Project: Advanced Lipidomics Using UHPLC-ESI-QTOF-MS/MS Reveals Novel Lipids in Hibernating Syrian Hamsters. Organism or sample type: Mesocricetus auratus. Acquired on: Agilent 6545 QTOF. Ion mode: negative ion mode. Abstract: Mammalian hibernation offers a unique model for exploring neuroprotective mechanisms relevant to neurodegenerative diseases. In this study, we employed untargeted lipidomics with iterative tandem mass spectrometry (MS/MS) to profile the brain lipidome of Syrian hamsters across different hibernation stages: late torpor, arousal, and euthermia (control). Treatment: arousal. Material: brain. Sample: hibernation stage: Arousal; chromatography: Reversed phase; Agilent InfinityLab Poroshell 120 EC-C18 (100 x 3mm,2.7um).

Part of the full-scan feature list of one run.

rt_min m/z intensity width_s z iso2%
4.40 411.280 9.9e2 10 - -
4.41 403.264 1.5e3 58 1 -
4.41 827.495 9.3e2 18 - -
4.41 806.548 9.2e2 5 1 -
4.42 409.277 7.6e3 96 - -
4.43 703.572 1.4e3 17 - -
4.44 511.343 6.9e3 4 1 11
4.44 510.341 2.6e3 4 - -
4.44 689.556 1.1e3 8 1 -
4.44 408.283 1.8e3 87 - -
4.44 455.278 1.3e3 62 - -
4.44 997.012 1.3e3 170 - -
4.45 426.321 1.3e3 4 - -
4.45 465.354 1.1e3 4 - -
4.45 167.975 1.1e3 26 - -
4.45 721.488 9.3e2 26 - -
4.46 691.552 1.3e3 21 - -
4.46 396.316 1.0e3 74 - -
4.46 824.541 9.8e2 15 - -
4.47 825.515 1.0e3 40 - -
4.48 445.316 1.1e3 3 - -
4.48 823.545 9.8e2 10 - -
4.49 383.316 2.2e3 20 1 -
4.49 543.389 1.5e3 5 1 -
4.49 102.965 1.3e3 41 - -
4.49 518.298 1.1e3 37 - -
4.49 310.274 4.6e3 3 - -
4.49 241.216 2.0e3 112 1 -
4.51 830.518 4.0e3 22 1 -
4.53 112.985 8.1e3 167 - -
4.53 707.508 1.3e3 5 1 -
4.53 317.284 1.2e3 3 - -
4.53 407.246 1.1e3 3 - -
4.54 361.310 8.0e3 3 1 -
4.54 431.337 4.7e3 4 1 -
4.54 1062.018 1.2e3 8 2 -
4.55 369.336 2.3e3 7 1 -
4.56 519.282 2.3e3 80 - -
4.56 806.549 1.4e3 9 1 -
4.57 469.352 2.5e3 4 1 -
4.57 517.298 1.9e3 36 - -
4.57 822.545 1.8e3 9 - -
4.57 117.019 9.5e2 5 - -
4.58 477.357 4.6e3 5 1 -
4.59 606.378 3.7e3 3 1 18
4.59 629.398 3.3e3 4 1 -
4.59 657.376 1.6e3 3 1 -
4.59 819.518 1.1e3 15 - -
4.59 168.971 3.7e3 36 - -
4.59 579.360 1.9e3 4 1 46
4.62 158.974 1.3e3 32 - -
4.62 398.335 1.2e3 31 - -
4.64 460.329 4.7e3 40 - -
4.64 814.522 3.1e3 34 1 -
4.64 818.517 1.9e3 13 - -
4.64 655.415 1.1e3 4 - -
4.65 569.398 3.2e3 4 1 -
4.65 632.394 1.5e3 4 1 -
4.65 102.974 9.6e2 34 - -
4.66 349.310 2.3e3 4 1 -
4.67 816.532 1.1e3 34 - -
4.67 461.334 1.0e3 37 - -
4.68 522.277 1.2e3 85 - -
4.69 581.404 2.9e3 5 1 -
4.69 802.514 1.7e3 10 1 -
4.69 178.944 1.1e3 38 - -
4.70 397.331 3.8e3 37 - -
4.70 475.341 2.6e3 4 1 -
4.71 848.565 2.5e3 8 1 -
4.71 915.597 2.4e3 3 - -
4.71 387.326 2.0e3 3 - -
4.71 516.301 1.0e3 33 - -
4.74 917.538 3.3e3 3 1 18
4.74 832.567 1.4e3 8 1 -
4.74 822.531 9.5e2 14 - -
4.74 457.353 1.8e3 4 1 -
4.74 479.371 1.6e3 4 1 -
4.75 521.274 3.2e3 89 - -
4.75 414.358 3.1e3 4 1 -
4.77 901.543 1.5e3 4 1 -
4.77 915.523 9.8e2 3 1 -
4.79 361.311 1.3e3 3 - -
4.79 802.501 1.3e3 11 - -
4.79 719.584 1.3e3 3 1 -
4.80 393.299 1.5e3 3 - -
4.81 794.498 2.2e3 8 1 -
4.82 411.347 3.0e3 55 - -
4.82 750.481 2.0e3 4 1 -
4.82 1229.579 1.1e3 5 2 -
4.83 440.374 4.3e3 3 1 -
4.83 471.280 1.9e3 100 - -
4.83 850.523 1.0e3 18 - -
4.83 1252.071 9.8e2 6 - -
4.84 872.562 1.5e3 3 1 -
4.84 1240.569 9.4e2 6 2 -
4.84 936.607 1.3e3 7 1 -
4.84 1219.565 9.3e2 4 2 -
4.85 435.294 1.3e3 4 1 47
4.85 1208.573 1.2e3 4 2 -
4.86 427.342 5.1e3 4 1 9
4.86 419.312 2.1e3 4 1 -
4.86 745.600 1.6e3 3 1 -
4.86 743.603 1.1e3 4 1 -
4.87 549.378 1.2e3 7 1 -
4.87 501.316 9.6e2 3 - -
4.88 519.347 2.7e3 39 - -
4.88 772.512 1.1e3 17 - -
4.89 768.489 1.1e3 29 - -
4.89 820.513 1.5e3 12 1 -
4.89 917.538 1.4e3 7 1 41
4.90 770.499 2.3e3 5 1 -
4.90 715.972 1.7e3 168 - -
4.91 393.316 9.2e2 56 - -
4.92 916.588 2.0e3 5 1 -
4.92 916.472 1.7e3 8 2 -
4.92 1105.036 1.0e3 4 2 -
4.93 834.585 8.3e3 4 1 16
4.93 383.352 5.3e3 10 1 -
4.93 421.305 2.1e3 4 1 40
4.93 865.502 1.6e3 4 - -
4.94 866.516 1.3e3 19 - -
4.96 1084.032 6.8e3 4 2 -
4.96 1095.023 4.6e3 4 2 -
4.96 1136.024 2.5e3 4 2 -
4.96 185.081 1.1e3 19 - -
4.96 1177.023 1.1e3 4 2 -
4.97 1147.013 1.0e3 4 2 -
4.99 471.369 5.6e3 4 1 -
4.99 920.612 4.4e3 5 1 23
4.99 796.512 2.8e3 5 1 -
5.00 860.600 1.2e3 7 1 -
5.01 410.279 2.6e3 75 - -
5.01 127.076 1.5e3 8 - -
5.02 1115.019 6.5e3 4 2 -
5.02 654.530 4.3e3 7 1 17
5.02 477.357 3.7e3 4 1 -
5.02 680.525 2.7e3 5 1 -
5.02 1156.020 2.4e3 5 2 -
5.02 780.517 2.1e3 5 1 30
5.02 1167.010 1.4e3 5 2 -
5.02 1128.516 1.4e3 3 - -
5.02 708.503 1.1e3 8 - -
5.02 842.552 1.1e3 7 - -
5.03 638.536 3.5e3 8 1 -
5.03 641.510 2.3e3 7 1 -
5.03 1126.009 2.0e3 4 2 -
5.03 479.371 1.6e3 7 1 -
5.04 657.505 4.5e3 6 1 -
5.04 594.509 3.1e3 6 1 -
5.04 630.486 1.9e3 6 1 55
5.04 664.529 1.5e3 7 1 -
5.04 904.618 1.3e3 4 1 -
5.04 412.350 1.1e3 51 - -
5.04 126.058 9.4e2 10 - -
5.06 433.330 9.9e2 7 - -
5.07 669.602 2.6e3 4 1 -
5.07 758.533 1.3e3 8 - -
5.08 405.338 7.3e3 4 1 -
5.08 641.571 2.4e3 4 1 -
5.08 778.501 1.8e3 8 1 -
5.08 583.374 9.3e2 11 1 -
5.09 607.420 3.6e3 4 1 -
5.09 431.335 1.5e3 5 1 -
5.09 447.293 1.5e3 4 - -
5.10 917.539 1.1e3 6 1 -
5.11 749.519 1.6e3 21 1 -
5.14 636.520 2.0e3 4 1 -
5.15 537.379 1.6e3 4 1 -
5.15 561.415 1.1e3 4 1 -
5.18 932.583 4.3e3 4 1 16
5.18 1014.586 2.3e3 5 1 22
5.18 804.518 2.0e3 9 - -
5.18 916.588 2.0e3 7 1 21
5.18 998.591 1.2e3 7 1 -
5.18 1096.588 1.1e3 5 1 -
5.19 876.594 1.4e3 14 1 -
5.19 520.351 1.1e3 37 - -
5.20 805.521 9.8e2 9 - -
5.21 788.523 1.5e3 16 1 26
5.23 513.335 7.0e3 4 1 44
5.24 454.392 1.0e3 4 - -
5.24 461.362 1.7e3 6 1 -
5.24 756.517 1.2e3 10 1 -
5.24 1063.025 1.2e3 5 - -
5.24 748.512 1.0e3 5 - -
5.24 738.507 9.2e2 5 - -
5.25 1064.534 1.1e3 5 2 -
5.25 516.301 9.5e2 12 - -
5.26 1516.835 1.8e3 3 1 31
5.26 775.527 1.5e3 16 - -
5.28 832.569 2.5e3 10 1 -
5.28 860.600 1.1e3 11 1 -
5.28 767.530 9.7e2 7 - -
5.29 780.517 4.0e3 5 1 -
5.29 497.384 1.4e3 4 1 -
5.29 878.498 1.2e3 8 - -
5.29 862.520 1.0e3 7 1 -
5.31 517.298 1.7e3 17 - -
5.32 168.971 3.3e3 20 - -
5.32 917.539 2.7e3 4 1 17
